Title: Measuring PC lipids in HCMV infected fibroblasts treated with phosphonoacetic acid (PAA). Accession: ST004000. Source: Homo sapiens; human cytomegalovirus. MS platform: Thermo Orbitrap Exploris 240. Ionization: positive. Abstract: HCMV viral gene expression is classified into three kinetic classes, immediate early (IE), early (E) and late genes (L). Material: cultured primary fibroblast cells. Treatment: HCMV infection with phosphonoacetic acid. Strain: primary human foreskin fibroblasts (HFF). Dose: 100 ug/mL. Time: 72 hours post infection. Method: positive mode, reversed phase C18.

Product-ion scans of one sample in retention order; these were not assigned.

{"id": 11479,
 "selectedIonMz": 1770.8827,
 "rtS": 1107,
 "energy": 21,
 "mz": [151.817, 152.016, 172.047, 180.071, 209.505, 214.217, 434.593, 476.196, 1383.579, 1384.399, 1445.380],
 "rel": [838, 850, 743, 750, 746, 944, 847, 953, 1000, 989, 900]}

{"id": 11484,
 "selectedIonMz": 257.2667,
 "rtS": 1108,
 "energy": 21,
 "mz": [76.049, 147.965, 195.013, 196.005, 257.267],
 "rel": [9, 9, 26, 17, 1000]}

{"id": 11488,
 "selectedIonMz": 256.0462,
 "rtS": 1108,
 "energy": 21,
 "mz": [88.076, 125.107, 194.009, 256.046],
 "rel": [82, 92, 518, 1000]}

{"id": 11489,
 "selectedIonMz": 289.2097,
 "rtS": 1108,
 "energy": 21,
 "mz": [57.009, 70.031, 88.112, 126.995, 199.880, 204.194, 272.903],
 "rel": [106, 95, 1000, 87, 90, 95, 96]}

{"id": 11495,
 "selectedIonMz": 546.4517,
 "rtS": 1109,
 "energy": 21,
 "mz": [156.138, 172.818, 206.056, 413.834],
 "rel": [1000, 396, 355, 417]}

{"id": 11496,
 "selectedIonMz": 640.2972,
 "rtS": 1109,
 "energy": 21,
 "mz": [93.031, 102.128, 103.131, 382.381, 439.102, 560.323, 612.645],
 "rel": [140, 1000, 140, 107, 129, 109, 107]}

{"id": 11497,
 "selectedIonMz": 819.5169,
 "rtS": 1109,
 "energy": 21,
 "mz": [104.016, 156.175, 212.897, 476.388, 617.093, 739.070],
 "rel": [657, 1000, 694, 698, 834, 789]}

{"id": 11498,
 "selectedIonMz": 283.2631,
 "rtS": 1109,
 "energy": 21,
 "mz": [86.900, 89.060, 107.097, 133.086, 283.263],
 "rel": [62, 97, 65, 117, 1000]}

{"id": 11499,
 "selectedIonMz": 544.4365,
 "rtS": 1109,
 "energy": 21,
 "mz": [60.088, 145.989, 147.106, 156.157, 227.084, 412.981],
 "rel": [713, 768, 784, 658, 1000, 710]}

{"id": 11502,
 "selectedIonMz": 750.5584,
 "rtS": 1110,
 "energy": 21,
 "mz": [88.112, 551.328, 607.392, 663.452, 750.558],
 "rel": [1000, 13, 13, 18, 607]}

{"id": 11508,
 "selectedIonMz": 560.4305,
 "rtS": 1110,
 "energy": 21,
 "mz": [120.051, 147.813, 170.154, 281.722],
 "rel": [363, 364, 1000, 344]}

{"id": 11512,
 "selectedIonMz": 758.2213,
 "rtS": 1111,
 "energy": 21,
 "mz": [114.080, 149.045, 281.051, 295.104, 299.062, 341.019, 355.070, 359.028, 379.653, 415.036, 429.087, 503.108, 605.068, 758.221],
 "rel": [30, 69, 127, 39, 234, 84, 149, 119, 38, 187, 133, 105, 32, 1000]}

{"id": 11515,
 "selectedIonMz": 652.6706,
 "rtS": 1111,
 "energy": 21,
 "mz": [88.112, 102.885, 123.086, 151.082, 177.193, 236.243, 359.389, 372.703, 652.674],
 "rel": [1000, 63, 64, 75, 76, 63, 73, 76, 365]}

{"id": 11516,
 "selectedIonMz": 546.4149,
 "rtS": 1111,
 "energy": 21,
 "mz": [61.093, 88.112, 156.138, 186.015, 188.172, 256.125, 451.202, 451.980, 514.125],
 "rel": [432, 470, 1000, 510, 439, 483, 451, 474, 433]}

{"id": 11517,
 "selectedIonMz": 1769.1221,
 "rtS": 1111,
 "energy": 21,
 "mz": [155.954, 230.409, 269.999, 428.964, 473.959, 905.439, 956.527, 1030.102, 1528.191],
 "rel": [834, 845, 896, 852, 818, 938, 1000, 921, 863]}

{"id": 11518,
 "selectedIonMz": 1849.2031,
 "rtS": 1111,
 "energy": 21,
 "mz": [160.031, 185.134, 186.750, 895.127, 1816.408],
 "rel": [962, 1000, 984, 948, 968]}

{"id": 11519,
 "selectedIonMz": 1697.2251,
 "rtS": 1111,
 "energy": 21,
 "mz": [162.679, 165.212, 172.732, 198.197, 534.904, 1439.345],
 "rel": [803, 942, 814, 839, 794, 1000]}

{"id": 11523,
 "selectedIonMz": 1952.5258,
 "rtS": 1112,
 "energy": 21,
 "mz": [161.204, 205.851, 268.372, 337.783, 455.121, 476.402],
 "rel": [801, 1000, 757, 741, 846, 724]}

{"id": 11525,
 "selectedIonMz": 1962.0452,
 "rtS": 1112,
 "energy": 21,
 "mz": [169.410, 191.877, 202.090, 215.197, 245.754, 1599.381],
 "rel": [631, 578, 1000, 787, 609, 644]}

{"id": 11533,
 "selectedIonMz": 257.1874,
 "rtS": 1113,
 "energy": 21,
 "mz": [88.076, 89.079, 103.904, 125.108, 125.868, 145.138, 193.778, 195.013, 220.233, 241.085, 249.920, 257.188],
 "rel": [13, 9, 8, 9, 8, 8, 8, 22, 7, 8, 8, 1000]}

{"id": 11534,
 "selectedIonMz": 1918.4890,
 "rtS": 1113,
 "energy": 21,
 "mz": [198.181, 216.439, 332.406, 429.879, 438.890, 441.411, 683.941, 755.662, 783.553, 793.786, 838.786, 1058.828, 1532.833, 1731.508],
 "rel": [756, 768, 844, 897, 832, 762, 753, 831, 805, 783, 799, 839, 866, 1000]}

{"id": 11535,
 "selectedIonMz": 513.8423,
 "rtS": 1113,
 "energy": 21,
 "mz": [79.082, 89.060, 116.034, 144.909, 151.173, 162.816, 184.904, 210.118, 362.237, 363.789, 408.789, 414.017, 426.800, 432.678],
 "rel": [627, 818, 640, 734, 648, 708, 719, 806, 672, 684, 1000, 766, 820, 653]}

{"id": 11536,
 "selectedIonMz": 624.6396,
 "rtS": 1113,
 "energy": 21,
 "mz": [192.828, 295.103, 360.993, 388.339, 412.156, 500.762, 537.536, 565.566, 567.183, 624.637],
 "rel": [73, 163, 76, 77, 77, 76, 169, 235, 77, 1000]}

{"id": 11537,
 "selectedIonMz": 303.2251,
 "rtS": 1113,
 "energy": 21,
 "mz": [52.872, 54.146, 55.518, 58.263, 67.563, 102.128, 109.486, 118.246, 126.578, 156.510, 202.060, 214.403, 239.588],
 "rel": [70, 68, 66, 86, 65, 1000, 71, 68, 68, 73, 74, 73, 65]}

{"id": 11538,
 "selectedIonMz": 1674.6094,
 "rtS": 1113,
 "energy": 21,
 "mz": [170.673, 191.244, 205.594, 217.206, 220.936, 317.986, 688.712, 748.384],
 "rel": [957, 984, 978, 986, 908, 1000, 872, 976]}

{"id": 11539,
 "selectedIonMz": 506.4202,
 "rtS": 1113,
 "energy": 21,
 "mz": [88.112, 102.128, 116.107, 120.113, 148.884],
 "rel": [1000, 496, 794, 496, 509]}

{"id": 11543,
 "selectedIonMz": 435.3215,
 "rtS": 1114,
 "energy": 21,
 "mz": [82.882, 106.007, 142.151, 164.132, 188.949, 316.152, 435.326],
 "rel": [245, 264, 248, 259, 291, 259, 1000]}

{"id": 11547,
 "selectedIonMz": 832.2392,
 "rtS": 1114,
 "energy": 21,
 "mz": [149.045, 221.084, 266.197, 281.051, 299.062, 319.868, 355.070, 415.037, 582.556, 832.239],
 "rel": [65, 103, 57, 80, 186, 75, 546, 94, 58, 1000]}

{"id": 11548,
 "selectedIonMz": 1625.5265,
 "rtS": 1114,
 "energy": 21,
 "mz": [150.523, 170.928, 191.322, 199.234, 204.646, 212.521, 327.930, 355.695, 534.684],
 "rel": [776, 876, 844, 805, 850, 765, 796, 758, 1000]}

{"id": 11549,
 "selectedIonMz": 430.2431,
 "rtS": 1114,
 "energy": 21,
 "mz": [52.933, 60.081, 64.978, 74.877, 98.984, 158.964, 228.189, 300.072, 311.294, 320.669, 357.193, 430.243],
 "rel": [86, 150, 115, 81, 119, 1000, 97, 99, 99, 91, 104, 1000]}
